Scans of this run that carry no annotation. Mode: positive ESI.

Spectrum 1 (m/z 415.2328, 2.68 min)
108.090[107]
133.089[96]
183.112[94]
191.139[89]
209.073[94]
219.098[1000]
236.877[93]
237.109[203]
253.109[96]
257.974[87]
294.167[87]
305.043[96]
338.048[89]
347.152[98]

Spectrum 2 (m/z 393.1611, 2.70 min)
149.019[423]
159.115[409]
197.119[657]
203.940[453]
206.012[409]
223.091[394]
223.113[569]
242.126[970]
243.128[635]
285.061[526]
321.182[402]
355.197[416]
391.126[701]
391.207[1000]

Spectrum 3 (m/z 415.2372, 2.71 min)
185.113[143]
197.113[143]
215.162[92]
219.099[1000]
220.103[152]
237.107[124]
253.104[164]
292.085[113]
294.105[94]
319.142[106]
328.159[96]
355.184[94]
363.182[91]
413.229[101]

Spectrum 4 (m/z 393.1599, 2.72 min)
109.100[581]
159.120[686]
161.096[549]
177.096[444]
197.119[902]
223.111[581]
242.126[516]
243.129[516]
299.157[477]
333.201[458]
355.195[418]
359.189[503]
391.170[653]
391.207[1000]

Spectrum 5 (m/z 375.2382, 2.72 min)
109.100[936]
168.014[596]
182.109[477]
183.053[569]
189.025[550]
201.083[477]
219.064[550]
230.072[486]
231.094[495]
263.184[523]
299.129[495]
313.181[633]
373.146[605]
373.196[1000]

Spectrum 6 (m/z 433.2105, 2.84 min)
137.092[189]
227.108[183]
241.110[172]
299.204[172]
315.195[179]
358.199[170]
359.220[304]
371.186[266]
373.156[781]
375.168[223]
375.174[181]
375.213[170]
415.247[174]
431.204[1000]

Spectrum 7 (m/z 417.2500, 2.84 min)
111.043[376]
121.065[393]
149.096[416]
193.083[434]
219.101[740]
220.105[474]
253.104[584]
272.212[382]
281.185[422]
331.126[411]
339.179[468]
357.202[1000]
398.189[428]
415.208[422]

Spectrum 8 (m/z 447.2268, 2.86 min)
335.169[336]
338.134[309]
351.154[503]
369.170[366]
370.173[597]
371.147[366]
371.180[386]
387.176[718]
389.192[349]
413.197[446]
415.178[342]
430.195[1000]
431.206[376]
445.186[349]

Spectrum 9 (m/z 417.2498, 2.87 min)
119.085[518]
147.079[582]
158.111[406]
277.143[506]
283.211[429]
337.115[506]
341.131[606]
357.168[477]
359.217[447]
360.190[559]
399.214[412]
414.931[535]
415.172[512]
415.207[1000]

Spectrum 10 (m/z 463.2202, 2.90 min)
203.065[384]
205.126[353]
215.094[580]
284.126[406]
287.194[335]
304.119[299]
329.133[326]
355.120[446]
377.142[362]
389.160[366]
401.154[536]
403.172[304]
461.176[1000]
461.222[562]

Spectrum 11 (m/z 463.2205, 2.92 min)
137.095[374]
237.107[384]
251.123[530]
315.118[398]
345.134[507]
347.715[370]
356.216[493]
385.163[540]
387.141[365]
391.139[370]
403.150[455]
403.179[384]
461.174[1000]
461.207[530]

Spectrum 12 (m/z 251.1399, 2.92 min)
157.110[374]
164.084[230]
169.098[313]
173.114[295]
180.095[216]
183.082[241]
188.100[227]
190.061[234]
191.103[1000]
197.107[245]
202.071[306]
210.132[338]
211.062[220]
249.147[255]

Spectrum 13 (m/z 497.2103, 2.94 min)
137.060[444]
257.178[444]
283.214[543]
299.122[389]
321.071[401]
341.683[407]
353.914[451]
417.145[506]
417.184[1000]
417.220[1000]
418.190[593]
494.974[401]
495.187[599]
495.254[858]

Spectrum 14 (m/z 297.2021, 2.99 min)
133.101[1000]
147.118[384]
157.102[462]
173.132[322]
183.116[334]
195.109[344]
199.108[297]
207.116[325]
209.133[315]
211.143[347]
241.117[328]
251.181[394]
283.204[312]
295.154[559]

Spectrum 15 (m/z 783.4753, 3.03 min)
359.219[1000]
360.222[174]
361.226[28]
391.209[25]
447.197[103]

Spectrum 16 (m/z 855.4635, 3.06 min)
335.160[93]
337.138[109]
353.173[185]
355.184[91]
369.167[74]
413.192[97]
414.199[93]
429.188[260]
430.193[94]
431.203[1000]
432.205[225]
433.216[149]
447.198[816]
448.201[211]

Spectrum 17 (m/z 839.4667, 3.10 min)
337.178[149]
338.180[28]
355.188[213]
356.191[60]
397.198[27]
413.194[26]
415.209[1000]
416.212[228]
417.221[95]
418.227[29]
447.199[133]
448.202[29]

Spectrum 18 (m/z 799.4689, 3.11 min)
315.192[110]
337.139[248]
353.171[209]
358.205[93]
373.199[267]
375.214[777]
376.216[242]
377.228[448]
397.160[124]
413.191[115]
415.208[179]
447.198[1000]
448.202[243]
449.209[136]

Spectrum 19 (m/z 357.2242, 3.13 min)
129.070[121]
133.101[270]
135.116[165]
137.094[111]
159.116[154]
195.118[117]
211.150[112]
239.144[115]
251.177[133]
281.188[115]
297.184[278]
299.193[168]
354.924[271]
355.187[1000]

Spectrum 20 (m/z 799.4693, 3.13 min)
315.197[111]
353.171[186]
359.219[171]
371.178[107]
375.211[632]
376.219[249]
377.228[591]
378.235[118]
429.190[114]
431.201[233]
432.207[118]
447.199[1000]
448.202[177]
449.214[211]

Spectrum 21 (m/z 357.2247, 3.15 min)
143.086[83]
145.101[83]
156.092[110]
185.131[86]
195.117[104]
251.178[145]
253.195[75]
269.194[86]
281.190[127]
297.184[483]
298.188[101]
299.199[134]
354.922[132]
355.188[1000]

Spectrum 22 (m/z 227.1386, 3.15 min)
110.109[320]
128.056[334]
133.099[320]
144.095[379]
155.087[543]
156.089[327]
169.102[1000]
179.090[438]
182.112[516]
188.092[634]
195.075[464]
200.155[360]
204.093[477]
212.109[360]

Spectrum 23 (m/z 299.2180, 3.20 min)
128.061[485]
133.101[553]
155.082[374]
169.100[519]
171.115[567]
196.126[408]
209.128[399]
211.147[587]
223.145[420]
239.142[490]
253.189[417]
281.190[483]
283.202[490]
297.183[1000]

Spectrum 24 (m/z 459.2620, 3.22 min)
92.897[326]
95.048[550]
143.096[343]
146.072[326]
157.119[354]
327.163[371]
331.812[348]
399.214[1000]
400.210[348]
415.214[606]
417.218[382]
441.253[382]
457.180[354]
457.223[449]

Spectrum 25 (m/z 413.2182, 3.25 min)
98.973[222]
143.083[258]
151.073[253]
173.095[248]
189.128[202]
235.120[240]
315.192[219]
355.187[1000]
356.186[298]
371.179[263]
383.182[260]
395.180[401]
396.182[309]
397.196[538]

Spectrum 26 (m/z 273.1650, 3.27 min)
129.069[208]
133.102[172]
159.079[116]
159.117[100]
171.116[83]
187.147[93]
197.129[112]
202.070[90]
213.095[84]
215.143[1000]
216.144[252]
227.142[215]
241.092[77]
271.183[155]

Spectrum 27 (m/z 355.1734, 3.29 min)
131.084[29]
159.118[26]
197.133[21]
253.192[26]
271.202[20]
295.131[1000]
296.134[114]
297.184[44]
299.201[22]
352.928[24]
353.166[28]

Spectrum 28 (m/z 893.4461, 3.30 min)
267.060[112]
309.106[141]
331.090[112]
353.170[167]
369.173[110]
391.147[152]
419.178[196]
435.174[467]
436.172[208]
447.198[146]
451.168[212]
469.181[1000]
470.183[231]
471.183[110]

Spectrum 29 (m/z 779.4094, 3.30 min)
295.130[108]
309.109[21]
335.160[26]
337.173[22]
353.172[73]
355.150[209]
356.153[36]
395.182[39]
397.200[30]
413.194[92]
445.182[33]
447.200[1000]
448.202[184]
449.207[36]

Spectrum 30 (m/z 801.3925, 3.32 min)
295.130[312]
313.178[115]
331.189[129]
353.171[310]
359.154[112]
375.215[207]
377.134[1000]
378.136[241]
413.192[150]
435.175[107]
447.201[832]
448.202[393]
469.180[551]
470.186[111]

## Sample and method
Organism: Cyanobacteria
Instrument: maXis
Preparation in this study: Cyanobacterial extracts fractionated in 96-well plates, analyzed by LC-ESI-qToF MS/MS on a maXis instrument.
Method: LC-ESI-qToF MS/MS, maXis
Study: Cyanobacteria
